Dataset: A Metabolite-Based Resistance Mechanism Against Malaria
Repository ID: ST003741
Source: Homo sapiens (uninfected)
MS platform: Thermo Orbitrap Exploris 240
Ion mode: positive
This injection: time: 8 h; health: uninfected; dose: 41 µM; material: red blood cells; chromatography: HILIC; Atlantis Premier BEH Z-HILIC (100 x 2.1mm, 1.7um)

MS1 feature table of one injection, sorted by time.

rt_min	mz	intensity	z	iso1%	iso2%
15.35	798.9455	6.0e4	-	-	-
15.35	800.2609	5.6e4	-	-	-
15.35	162.9670	5.0e4	-	-	-
15.35	151.0349	4.5e4	-	-	-
15.36	194.1171	3.7e5	-	-	-
15.38	797.5271	7.7e4	-	-	-
15.38	844.3284	6.8e4	2	81	-
15.38	798.0512	5.1e4	-	-	-
15.38	841.9995	4.6e4	-	-	-
15.39	723.2872	1.0e5	-	-	-
15.39	714.8082	9.2e4	-	-	-
15.39	797.4205	8.0e4	-	-	-
15.39	840.2754	5.9e4	3	93	-
15.39	894.1118	5.3e4	-	-	-
15.41	893.9942	9.4e4	-	-	-
15.41	846.7741	6.9e4	-	-	-
15.41	794.7867	4.7e4	-	-	-
15.41	844.9419	4.6e4	-	-	-
15.41	843.2192	4.5e4	-	-	-
15.42	798.4203	1.0e5	-	-	-
15.42	846.8843	7.7e4	-	-	-
15.42	800.0494	7.0e4	-	-	-
15.42	842.7767	6.0e4	3	85	-
15.42	855.4722	4.5e4	-	-	-
15.44	891.2348	6.6e4	1	81	-
15.44	842.6092	6.2e4	2	81	-
15.44	797.8408	6.0e4	-	-	-
15.44	802.1534	5.3e4	-	-	-
15.45	845.8861	7.0e4	-	-	-
15.45	896.3690	6.1e4	-	-	-
15.45	798.9470	4.8e4	-	-	-
15.45	223.9879	4.6e4	-	-	-
15.47	889.5846	6.1e4	-	-	-
15.47	843.1635	5.4e4	-	-	-
15.47	799.8918	5.1e4	-	-	-
15.47	889.8229	4.9e4	-	-	-
15.47	892.5279	4.8e4	-	-	-
15.47	840.2196	4.5e4	-	-	-
15.49	796.2635	6.4e4	-	-	-
15.49	800.5238	6.1e4	-	-	-
15.49	832.1986	6.0e4	-	-	-
15.49	899.0558	5.9e4	-	-	-
15.49	858.0681	4.9e4	-	-	-
15.49	843.2757	4.6e4	-	-	-
15.50	889.8788	5.6e4	-	-	-
15.52	842.5522	9.6e4	-	-	-
15.52	799.7898	8.3e4	-	-	-
15.52	798.4724	6.4e4	-	-	-
15.52	844.1100	5.8e4	-	-	-
15.52	844.8861	5.1e4	-	-	-
15.53	799.5796	1.6e5	-	-	-
15.53	840.4989	1.0e5	-	-	-
15.53	759.1499	9.6e4	-	-	-
15.53	841.8879	8.1e4	-	-	-
15.53	186.9862	6.0e4	-	-	-
15.53	856.9664	5.9e4	-	-	-
15.53	840.2774	4.6e4	-	-	-
15.55	845.6626	6.6e4	-	-	-
15.55	844.2202	4.8e4	-	-	-
15.55	798.7879	4.7e4	-	-	-
15.56	842.7782	6.4e4	-	-	-
15.56	802.3651	6.1e4	-	-	-
15.56	721.1915	5.8e4	-	-	-
15.56	839.5537	5.7e4	-	-	-
15.56	846.9408	5.1e4	-	-	-
15.58	194.1170	3.4e5	-	-	-
15.58	894.2891	9.3e4	-	-	-
15.58	844.7214	9.1e4	-	-	-
15.58	798.1570	7.5e4	-	-	-
15.58	844.7754	5.8e4	-	-	-
15.58	846.0619	5.7e4	-	-	-
15.58	888.2317	5.1e4	-	-	-
15.59	802.5746	9.6e4	-	-	-
15.59	832.4840	6.0e4	-	-	-
15.59	895.5847	5.5e4	-	-	-
15.59	894.4093	4.5e4	-	-	-
15.61	799.9445	6.9e4	-	-	-
15.61	758.7004	6.0e4	-	-	-
15.61	892.8210	4.7e4	-	-	-
15.63	892.1182	8.2e4	-	-	-
15.63	800.3669	6.9e4	-	-	-
15.63	838.7741	5.3e4	-	-	-
15.64	844.2727	8.6e4	-	-	-
15.64	721.3827	7.2e4	-	-	-
15.64	850.2804	5.1e4	-	-	-
15.66	90.0911	1.3e5	-	-	-
15.66	894.1727	1.1e5	-	-	-
15.66	802.4699	9.3e4	-	-	-
15.66	798.7372	6.9e4	-	-	-
15.66	114.0547	4.4e4	-	-	-
15.67	68.1290	1.7e5	-	-	-
15.67	842.1646	7.6e4	-	-	-
15.67	892.1750	6.5e4	-	-	-
15.67	797.8946	6.4e4	-	-	-
15.67	846.7178	6.1e4	-	-	-
15.67	797.8399	5.3e4	-	-	-
15.67	896.4433	4.7e4	-	-	-
15.69	846.8857	1.6e5	-	-	-
15.69	723.3825	1.3e5	-	-	-
15.69	846.7729	1.2e5	-	-	-
15.69	758.6502	7.4e4	-	-	-
15.69	844.9992	5.3e4	-	-	-
15.69	801.3645	4.4e4	-	-	-
15.70	487.2123	1.2e5	-	-	-
15.70	845.7696	1.1e5	-	-	-
15.70	844.6075	9.2e4	-	-	-
15.72	759.2013	2.3e5	2	54	-
15.72	846.8308	1.3e5	-	-	-
15.72	892.7026	8.5e4	-	-	-
15.72	891.4085	6.7e4	-	-	-
15.72	74.0976	6.5e4	-	-	-
15.73	194.1171	3.7e5	-	-	-
15.73	799.5801	2.8e5	-	-	-
15.73	840.3296	1.5e5	-	-	-
15.73	797.4735	1.3e5	-	-	-
15.73	844.6623	1.3e5	-	-	-
15.73	842.5550	1.3e5	2	78	-
15.73	657.1220	9.5e4	-	-	-
15.73	798.4203	9.0e4	-	-	-
15.73	891.4646	8.5e4	-	-	-
15.73	892.5299	5.5e4	-	-	-
15.75	797.2110	5.3e5	-	-	-
15.75	843.7224	3.8e5	-	-	-
15.75	893.3529	2.7e5	-	-	-
15.75	896.2893	1.6e5	-	-	-
15.75	844.0561	1.6e5	2	107	-
15.75	841.8899	1.5e5	2	58	-
15.75	832.3422	1.4e5	-	-	-
15.75	838.8302	1.4e5	-	-	-
15.75	896.2122	1.3e5	-	-	-
15.75	671.0739	1.2e5	-	-	-
15.75	893.5881	1.2e5	-	-	-
15.75	842.1100	1.2e5	3	101	-
15.75	891.8200	1.0e5	-	-	-
15.75	723.1448	8.7e4	-	-	-
15.75	802.3675	8.4e4	-	-	-
15.75	203.2225	8.2e4	-	-	-
15.75	802.3127	7.8e4	-	-	-
15.75	261.1303	5.5e4	-	-	-
15.76	890.9408	4.8e5	-	-	-
15.76	779.8814	4.5e5	-	-	-
15.76	757.4007	3.1e5	-	-	-
15.76	714.8085	2.6e5	-	-	-
15.76	68.2405	2.5e5	-	-	-
15.76	843.4436	2.3e5	-	-	-
15.76	723.1914	2.1e5	-	-	-
15.76	844.4412	2.1e5	-	-	-
15.76	779.2436	2.0e5	-	-	-
15.76	669.0775	1.8e5	-	-	-
15.76	844.2193	1.8e5	3	95	-
15.76	651.1140	1.5e5	-	-	-
15.76	188.1276	1.5e5	-	-	-
15.76	800.2612	1.4e5	-	-	-
15.76	896.1373	1.3e5	-	-	-
15.76	844.8326	1.2e5	-	-	-
15.76	845.0555	9.4e4	-	-	-
15.76	800.4193	8.8e4	-	-	-
15.76	890.2911	8.8e4	-	-	-
15.76	268.1035	7.5e4	-	-	-
15.76	186.2212	7.1e4	-	-	-
15.76	122.0809	6.7e4	-	-	-
15.76	895.5241	6.3e4	-	-	-
15.76	173.0780	5.8e4	-	-	-
15.78	843.6112	4.5e5	-	-	-
15.78	843.6667	4.4e5	-	-	-
15.78	891.0001	3.6e5	-	-	-
15.78	857.8682	2.9e5	-	-	-
15.78	228.1953	2.5e5	-	-	-
15.78	890.4102	2.1e5	-	-	-
15.78	714.5578	2.0e5	3	143	-
15.78	666.0690	2.0e5	1	33	-
15.78	170.1172	1.8e5	-	-	-
15.78	892.1158	1.8e5	-	-	-
15.78	857.9689	1.8e5	-	-	-
15.78	892.2337	1.5e5	-	-	-
15.78	800.1558	1.4e5	-	-	-
15.78	175.1185	1.2e5	-	-	-
15.78	842.2781	1.1e5	2	118	-
15.78	307.5845	1.0e5	-	-	-
15.78	832.1280	1.0e5	-	-	-
15.78	855.2222	8.2e4	-	-	-
15.78	128.0703	8.1e4	-	-	-
15.78	800.1022	8.0e4	-	-	-
15.78	769.0585	8.0e4	-	-	-
15.78	895.8202	6.8e4	-	-	-
15.79	779.3348	5.1e5	-	-	-
15.79	893.2933	4.8e5	-	-	-
15.79	759.4010	3.9e5	-	-	-
15.79	779.7902	3.9e5	-	-	-
15.79	714.7244	3.8e5	-	-	-
15.79	799.5271	3.4e5	-	-	-
15.79	723.4303	2.6e5	-	-	-
15.79	714.6410	2.4e5	-	-	-
15.79	841.6669	2.2e5	1	56	-
15.79	891.1770	2.0e5	-	-	-
15.79	184.0729	1.9e5	-	-	-
15.79	892.9984	1.7e5	-	-	-
15.79	308.0903	1.6e5	-	-	-
15.79	840.5531	1.5e5	-	-	-
15.79	757.5506	1.4e5	-	-	-
15.79	846.0625	1.3e5	-	-	-
15.79	846.9946	1.1e5	-	-	-
15.79	769.2409	1.1e5	-	-	-
15.79	759.7519	1.1e5	-	-	-
15.79	882.5197	1.0e5	-	-	-
15.79	68.3508	9.8e4	-	-	-
15.79	888.2325	9.6e4	-	-	-
15.79	849.2191	9.4e4	-	-	-
15.79	888.4690	9.3e4	-	-	-
15.79	779.1520	8.4e4	-	-	-
15.79	639.6135	8.1e4	-	-	-
15.79	847.0517	7.9e4	-	-	-
15.79	796.0488	7.9e4	-	-	-
15.79	839.4986	7.2e4	-	-	-
15.81	843.8898	4.3e5	-	-	-
15.81	890.4697	3.7e5	-	-	-
15.81	893.4117	2.7e5	-	-	-
15.81	723.2394	2.7e5	-	-	-
15.81	893.2334	2.6e5	-	-	-
15.81	838.9418	2.1e5	-	-	-
15.81	798.6830	1.9e5	-	-	-
15.81	840.3868	1.8e5	-	-	-
15.81	892.8800	1.7e5	-	-	-
15.81	632.1311	1.3e5	2	46	-
15.81	892.4114	1.3e5	-	-	-
15.81	651.1043	1.3e5	-	-	-
15.81	894.1116	1.3e5	-	-	-
15.81	840.6089	1.3e5	-	-	-
15.81	845.9632	1.2e5	-	-	-
15.81	893.7614	1.2e5	-	-	-
15.81	844.1643	1.0e5	-	-	-
15.81	846.2659	9.9e4	-	-	-
15.81	780.0637	9.4e4	-	-	-
15.81	862.9579	7.3e4	-	-	-
15.81	756.4497	6.8e4	-	-	-
15.81	839.3305	6.6e4	-	-	-
15.81	760.0994	5.8e4	-	-	-
15.83	799.2111	4.7e5	-	-	-
15.83	759.3004	4.4e5	-	-	-
15.83	890.5278	4.2e5	-	-	-
15.83	714.8084	3.1e5	-	-	-
15.83	670.0754	2.8e5	-	-	-
15.83	779.9724	2.4e5	-	-	-
15.83	797.4224	1.8e5	-	-	-
15.83	892.9403	1.6e5	-	-	-
15.83	896.5227	1.4e5	-	-	-
15.83	893.5291	1.3e5	-	-	-
15.83	896.3681	1.3e5	3	151	-
15.83	759.1503	1.2e5	2	129	-
15.83	892.4692	1.1e5	-	-	-
15.83	891.2332	1.0e5	-	-	-
15.83	832.1983	9.7e4	-	-	-
15.83	210.1095	9.5e4	-	-	-
15.83	892.3502	9.0e4	-	-	-
15.83	841.9978	8.4e4	3	148	-
15.83	769.1487	7.4e4	-	-	-
15.83	832.7726	5.3e4	-	-	-
15.84	340.0801	4.7e5	-	-	-
15.84	891.0584	4.2e5	-	-	-
15.84	799.1583	4.0e5	-	-	-
15.84	759.2501	3.8e5	-	-	-
15.84	797.2637	3.6e5	-	-	-
15.84	797.3694	2.6e5	-	-	-
15.84	759.6008	2.2e5	-	-	-
15.84	857.0672	2.2e5	1	68	-
15.84	757.0996	1.9e5	-	-	-
15.84	723.2869	1.7e5	-	-	-
15.84	781.6976	1.3e5	-	-	-
15.84	832.4128	1.3e5	-	-	-
15.84	798.9988	1.2e5	-	-	-
15.84	859.5663	1.1e5	-	-	-
15.84	796.2090	1.1e5	-	-	-
15.84	721.2400	9.9e4	-	-	-
15.84	859.6661	9.7e4	-	-	-
15.84	781.7888	7.7e4	-	-	-
15.86	757.2508	3.1e5	-	-	-
15.86	841.7225	2.4e5	-	-	-
15.86	896.0581	1.6e5	-	-	-
15.86	842.8873	1.6e5	2	102	-
15.86	889.8804	1.3e5	-	-	-
15.86	889.9976	1.2e5	-	-	-
15.86	843.3334	1.1e5	-	-	-
15.86	843.2204	9.6e4	-	-	-
15.86	796.6822	7.7e4	-	-	-
15.87	890.5872	4.4e5	-	-	-
15.87	841.0548	2.9e5	-	-	-
15.87	891.1173	2.6e5	-	-	-
15.87	893.1752	2.6e5	-	-	-
15.87	800.4202	1.2e5	1	54	-
15.87	799.7889	1.1e5	-	-	-
15.87	798.5792	1.1e5	-	-	-
15.87	842.1096	8.5e4	-	-	-
15.87	759.0988	7.4e4	-	-	-
15.87	850.2201	7.0e4	-	-	-
15.87	780.1548	6.4e4	-	-	-
15.87	80.0492	5.4e4	-	-	-
15.89	74.0599	1.6e5	-	-	-
15.89	889.8207	1.4e5	-	-	-
15.89	840.9426	1.3e5	1	58	-
15.89	846.1637	1.3e5	-	-	-
15.89	846.7190	1.1e5	-	-	-
15.89	723.4787	1.1e5	-	-	-
15.89	837.9963	8.4e4	-	-	-
15.89	892.0573	8.1e4	-	-	-
15.89	893.8209	6.8e4	-	-	-
15.90	171.1488	3.0e5	-	-	-
15.90	796.8420	2.5e5	-	-	-
15.90	842.7195	2.0e5	-	-	-
15.90	892.1746	1.1e5	-	-	-
15.90	893.9371	1.0e5	-	-	-
15.90	657.1217	9.1e4	-	-	-
15.90	894.5253	8.7e4	-	-	-
15.92	757.4505	1.9e5	-	-	-
15.92	832.2701	8.0e4	-	-	-
15.92	840.8867	7.4e4	-	-	-
15.92	722.6659	5.4e4	-	-	-
15.92	758.7997	5.3e4	-	-	-
15.92	692.0571	5.2e4	-	-	-
15.92	863.1588	4.5e4	-	-	-
15.92	122.0808	4.3e4	-	-	-
15.93	759.0498	1.0e5	-	-	-
15.93	840.2759	9.9e4	-	-	-
15.93	309.2265	5.2e4	-	-	-
15.95	428.0357	9.0e4	-	-	-
15.95	799.8921	7.7e4	-	-	-
15.95	842.2771	7.7e4	-	-	-
15.95	892.5889	5.7e4	-	-	-
15.97	721.2866	1.4e5	-	-	-
15.97	797.4751	1.3e5	-	-	-
15.97	840.6661	9.5e4	-	-	-
15.97	797.8418	9.1e4	-	-	-
15.97	896.7006	7.1e4	-	-	-
15.97	896.4074	6.1e4	-	-	-
15.97	846.5492	5.0e4	-	-	-
15.98	844.3840	1.2e5	-	-	-
15.98	843.1103	8.6e4	-	-	-
15.98	758.6507	7.2e4	-	-	-
15.98	832.4849	6.6e4	-	-	-
15.98	839.2210	6.4e4	-	-	-
15.98	162.9670	5.4e4	-	-	-
16.00	723.3825	1.8e5	-	-	-
16.00	891.9377	1.0e5	-	-	-
16.00	800.3136	9.3e4	-	-	-
16.00	846.1080	7.5e4	-	-	-
16.00	846.9948	7.3e4	-	-	-
16.00	802.4715	6.7e4	-	-	-
16.00	758.8509	6.7e4	-	-	-
16.00	849.1064	5.6e4	-	-	-
16.00	217.1041	5.4e4	-	-	-
16.00	139.9876	5.2e4	-	-	-
16.00	144.9818	4.9e4	-	-	-
16.01	896.4668	8.0e4	-	-	-
16.01	796.7370	7.6e4	-	-	-
16.01	849.6603	5.5e4	-	-	-
16.03	892.5273	8.1e4	-	-	-
16.03	894.3491	7.6e4	-	-	-
16.03	756.2455	5.9e4	-	-	-
16.03	890.2928	5.3e4	-	-	-
16.03	795.4208	5.1e4	-	-	-
16.03	139.1188	4.8e4	-	-	-
16.04	802.4181	8.5e4	-	-	-
16.04	845.9636	7.5e4	-	-	-
16.04	845.8307	6.6e4	-	-	-
16.04	889.7038	6.1e4	-	-	-
16.04	840.8868	5.6e4	-	-	-
16.04	838.7760	4.8e4	-	-	-
16.06	721.3826	8.4e4	-	-	-
16.06	801.4705	8.1e4	-	-	-
16.06	804.6290	6.8e4	-	-	-
16.06	796.4187	6.6e4	-	-	-
16.06	794.8413	5.3e4	-	-	-
16.06	279.0926	5.2e4	-	-	-
16.06	143.1539	4.8e4	-	-	-
16.06	858.0695	4.8e4	-	-	-
16.07	759.8994	8.1e4	-	-	-
16.07	796.1030	7.1e4	-	-	-
16.07	801.5774	6.6e4	-	-	-
16.07	798.8417	5.9e4	-	-	-
16.09	378.0570	1.9e5	-	-	-
16.09	895.8220	9.6e4	-	-	-
16.09	840.7206	6.1e4	-	-	-
16.09	845.7614	5.8e4	-	-	-
16.09	140.9954	5.4e4	-	-	-
16.09	846.3296	5.0e4	-	-	-
16.09	838.1646	4.9e4	-	-	-
16.09	400.0389	4.6e4	-	-	-
16.10	845.8630	9.9e4	-	-	-
16.10	723.1438	9.6e4	-	-	-
16.10	800.2621	8.2e4	-	-	-
16.10	848.4424	7.7e4	-	-	-
16.10	838.7194	7.6e4	-	-	-
16.10	888.3507	7.3e4	-	-	-
16.10	760.4973	6.4e4	-	-	-
16.10	842.0537	5.9e4	-	-	-
16.10	839.4960	5.1e4	-	-	-
16.10	797.7882	5.1e4	-	-	-
16.12	798.3678	1.5e5	-	-	-
16.12	723.4305	1.5e5	-	-	-
16.12	721.2387	9.4e4	-	-	-
16.12	894.4054	7.4e4	-	-	-
